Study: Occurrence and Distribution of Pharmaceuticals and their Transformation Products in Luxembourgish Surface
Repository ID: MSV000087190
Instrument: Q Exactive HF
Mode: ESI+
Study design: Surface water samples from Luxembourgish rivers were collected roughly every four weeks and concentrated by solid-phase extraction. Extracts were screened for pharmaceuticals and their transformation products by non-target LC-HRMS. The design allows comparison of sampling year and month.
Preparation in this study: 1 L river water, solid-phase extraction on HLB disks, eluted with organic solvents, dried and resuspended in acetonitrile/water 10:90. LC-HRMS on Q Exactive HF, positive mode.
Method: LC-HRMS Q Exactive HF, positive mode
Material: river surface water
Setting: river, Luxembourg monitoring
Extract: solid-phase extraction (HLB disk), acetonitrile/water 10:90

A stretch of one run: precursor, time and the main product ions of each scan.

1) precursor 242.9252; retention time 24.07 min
53.912 / 45
77.938 / 51
95.081 / 47
105.034 / 97
106.951 / 440
169.906 / 54
180.063 / 999
197.090 / 338
209.073 / 87

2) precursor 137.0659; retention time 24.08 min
95.086 / 999
132.821 / 525

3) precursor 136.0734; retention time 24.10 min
136.022 / 999
136.062 / 670
136.076 / 96
136.112 / 259

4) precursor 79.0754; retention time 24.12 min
61.011 / 337
62.019 / 85
62.990 / 39
63.998 / 999

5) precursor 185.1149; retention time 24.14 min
123.890 / 45
129.018 / 48
139.042 / 66
157.102 / 88
185.115 / 999

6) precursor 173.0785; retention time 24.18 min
116.966 / 59
130.982 / 83
144.998 / 107
156.998 / 58
159.013 / 999
173.079 / 520

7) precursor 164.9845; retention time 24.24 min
86.993 / 61
101.008 / 137
105.003 / 119
119.019 / 999
123.014 / 34
133.035 / 318
137.030 / 290
151.045 / 98

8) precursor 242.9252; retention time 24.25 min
66.043 / 37
105.034 / 83
106.951 / 447
160.089 / 39
180.063 / 999
197.090 / 248

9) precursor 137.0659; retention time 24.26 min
76.095 / 658
81.070 / 845
92.004 / 613
94.065 / 613
95.086 / 999
118.016 / 730

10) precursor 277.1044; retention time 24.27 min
57.070 / 33
59.075 / 35
128.833 / 36
135.117 / 31
136.858 / 32
165.048 / 39
179.143 / 31
189.088 / 38
211.981 / 36
231.099 / 34
271.044 / 35
277.104 / 999

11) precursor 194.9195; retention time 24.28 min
73.011 / 40
114.968 / 45
120.017 / 40
128.985 / 41
135.080 / 61
163.039 / 179
163.061 / 100
164.830 / 49
164.909 / 103
175.007 / 45
181.071 / 210
194.920 / 999

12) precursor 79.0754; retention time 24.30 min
61.011 / 342
62.019 / 83
62.990 / 33
63.998 / 999

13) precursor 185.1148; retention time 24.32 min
61.903 / 39
129.018 / 46
129.070 / 55
135.118 / 43
139.042 / 67
143.086 / 75
153.089 / 53
157.102 / 80
171.077 / 44
185.115 / 999

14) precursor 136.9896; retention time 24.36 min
91.025 / 691
95.086 / 999

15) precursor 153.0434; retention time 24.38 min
76.953 / 31
88.953 / 67
91.940 / 33
93.022 / 66
104.948 / 666
106.964 / 999
107.037 / 64
111.032 / 36
116.948 / 59
118.964 / 210
120.980 / 500
122.959 / 161
124.974 / 63
125.039 / 71
125.048 / 35
134.959 / 107
136.974 / 77
138.990 / 38
148.974 / 32

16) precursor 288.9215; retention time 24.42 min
90.977 / 999
220.935 / 91

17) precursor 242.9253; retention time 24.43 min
102.953 / 36
105.034 / 77
106.951 / 231
180.063 / 999
197.090 / 197
197.106 / 40
215.107 / 46

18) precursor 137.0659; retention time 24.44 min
50.071 / 914
62.052 / 863
73.947 / 894
75.057 / 906
80.871 / 945
95.086 / 999

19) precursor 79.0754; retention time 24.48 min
61.011 / 341
62.019 / 80
62.990 / 32
63.998 / 999

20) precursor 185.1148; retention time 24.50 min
56.942 / 46
57.971 / 48
75.073 / 51
85.906 / 50
88.953 / 889
106.963 / 156
118.146 / 46
120.979 / 122
134.025 / 50
138.990 / 144
157.101 / 103
185.115 / 999

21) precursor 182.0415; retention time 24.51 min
83.086 / 58
84.960 / 999
85.963 / 364
100.112 / 38
102.970 / 131
103.974 / 68
116.986 / 129
117.990 / 71
134.997 / 75
136.000 / 58
150.027 / 96
164.043 / 50

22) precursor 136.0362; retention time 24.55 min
56.083 / 77
71.952 / 999
72.045 / 95
108.081 / 83

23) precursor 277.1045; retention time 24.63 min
82.111 / 57
88.046 / 52
160.987 / 53
197.174 / 56
218.869 / 61
236.878 / 64
275.110 / 64
277.104 / 999

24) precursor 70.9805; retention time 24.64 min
56.965 / 999
70.981 / 536

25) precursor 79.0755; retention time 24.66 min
61.011 / 337
62.019 / 79
62.990 / 37
63.998 / 999

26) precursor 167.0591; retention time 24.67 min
56.965 / 999
70.981 / 943
74.975 / 56
84.960 / 416
88.991 / 463
102.970 / 51
103.007 / 89
107.002 / 137
116.986 / 46
121.017 / 214
135.033 / 44
139.027 / 48

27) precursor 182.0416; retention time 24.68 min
84.960 / 999
85.963 / 366
102.970 / 165
103.974 / 48
116.986 / 93
117.989 / 82
120.981 / 34
134.996 / 84
136.000 / 80
149.013 / 31
150.027 / 32

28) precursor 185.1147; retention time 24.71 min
88.953 / 999
106.963 / 183
120.979 / 148
124.974 / 42
138.989 / 129
139.042 / 41
143.086 / 39
157.101 / 54
185.115 / 483

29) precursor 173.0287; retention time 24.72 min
116.966 / 48
130.982 / 95
144.998 / 100
156.998 / 67
159.013 / 999
173.029 / 262

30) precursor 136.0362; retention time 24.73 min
52.901 / 49
59.941 / 74
68.074 / 50
71.952 / 999

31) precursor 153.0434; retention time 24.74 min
56.965 / 217
58.943 / 30
70.981 / 246
76.953 / 32
88.953 / 703
88.991 / 107
91.940 / 31
93.022 / 42
104.948 / 670
106.964 / 999
107.037 / 35
111.023 / 37
116.948 / 62
118.964 / 186
120.980 / 396
122.959 / 95
124.974 / 45
125.039 / 394
134.959 / 90
136.975 / 39
139.042 / 35
139.055 / 36

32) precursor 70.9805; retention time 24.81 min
50.494 / 47
51.012 / 45
51.425 / 44
52.360 / 44
53.026 / 37
56.270 / 40
56.965 / 999
58.070 / 39
61.059 / 42
70.981 / 478

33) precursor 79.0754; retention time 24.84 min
61.011 / 336
62.019 / 84
62.990 / 33
63.998 / 999

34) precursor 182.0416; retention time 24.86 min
84.960 / 999
85.963 / 355
100.112 / 34
102.971 / 150
103.974 / 62
116.986 / 113
117.990 / 77
120.981 / 56
134.997 / 90
136.000 / 83
150.027 / 40
164.042 / 32

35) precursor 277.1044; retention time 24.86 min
71.885 / 50
84.960 / 105
90.913 / 43
95.049 / 48
204.933 / 54
208.885 / 135
209.134 / 92
220.233 / 51
231.056 / 78
236.879 / 98
250.894 / 108
277.104 / 999

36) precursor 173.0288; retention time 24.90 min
116.966 / 52
130.982 / 91
144.998 / 111
156.998 / 69
159.013 / 999
173.029 / 277

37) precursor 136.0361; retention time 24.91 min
56.965 / 49
71.952 / 999
77.103 / 33
79.871 / 35
82.049 / 30
91.054 / 43
101.988 / 33
109.022 / 32
114.981 / 32

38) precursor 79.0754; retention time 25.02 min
61.011 / 338
62.019 / 81
62.990 / 35
63.998 / 999

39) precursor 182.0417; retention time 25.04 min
84.960 / 999
85.963 / 385
90.948 / 39
100.112 / 39
102.970 / 170
103.974 / 54
104.963 / 38
116.986 / 103
117.989 / 66
120.981 / 60
134.997 / 79
136.000 / 57
150.027 / 34

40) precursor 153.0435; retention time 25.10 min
56.965 / 462
70.981 / 387
84.960 / 30
88.953 / 634
88.991 / 202
103.007 / 32
104.948 / 658
104.963 / 87
106.964 / 999
107.002 / 49
111.023 / 94
116.948 / 67
118.964 / 206
120.980 / 484
121.017 / 42
122.959 / 111
122.974 / 32
124.974 / 59
125.039 / 923
134.959 / 105
136.975 / 55
138.989 / 41
139.042 / 61
139.055 / 76

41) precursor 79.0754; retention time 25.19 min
61.011 / 345
62.019 / 84
62.990 / 36
63.998 / 999

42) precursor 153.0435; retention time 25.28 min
56.965 / 411
70.981 / 250
84.960 / 107
88.908 / 46
88.953 / 333
88.991 / 161
90.948 / 53
91.940 / 33
104.948 / 666
104.963 / 217
106.964 / 999
107.002 / 55
111.023 / 67
116.948 / 64
118.964 / 200
118.979 / 66
120.979 / 489
122.959 / 158
122.974 / 93
124.974 / 78
125.039 / 447
134.959 / 98
136.975 / 73
136.990 / 61
138.945 / 51
138.989 / 53
139.042 / 31
139.055 / 35

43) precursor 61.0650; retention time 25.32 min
61.011 / 29
61.040 / 124
61.065 / 999
61.084 / 147

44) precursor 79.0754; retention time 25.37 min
61.011 / 347
62.019 / 83
62.990 / 35
63.998 / 999

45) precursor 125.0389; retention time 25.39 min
62.936 / 45
69.034 / 49
78.997 / 36
79.054 / 45
83.049 / 45
92.901 / 229
93.013 / 71
95.934 / 48
96.941 / 31
97.008 / 160
97.029 / 31
97.065 / 50
97.949 / 32
107.086 / 47
108.941 / 314
110.957 / 214
111.023 / 999
122.957 / 61
125.039 / 753

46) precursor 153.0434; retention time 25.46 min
56.965 / 234
70.981 / 145
84.960 / 214
88.953 / 207
88.991 / 87
90.948 / 58
104.948 / 655
104.964 / 240
106.964 / 999
108.959 / 46
111.023 / 62
116.948 / 64
118.964 / 164
118.979 / 62
120.980 / 419
122.959 / 159
122.974 / 109
124.974 / 74
124.979 / 30
125.039 / 221
134.959 / 98
136.975 / 70
136.990 / 67
138.989 / 50
138.994 / 34

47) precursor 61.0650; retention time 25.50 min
61.011 / 94
61.040 / 299
61.065 / 999
61.084 / 176

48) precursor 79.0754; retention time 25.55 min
61.011 / 340
62.019 / 83
62.990 / 37
63.998 / 999

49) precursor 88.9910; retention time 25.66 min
56.965 / 84
71.069 / 86
72.045 / 999

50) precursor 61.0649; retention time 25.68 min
61.011 / 173
61.040 / 488
61.065 / 999
61.084 / 224

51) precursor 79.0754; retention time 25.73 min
61.011 / 332
62.019 / 84
62.990 / 36
63.998 / 999
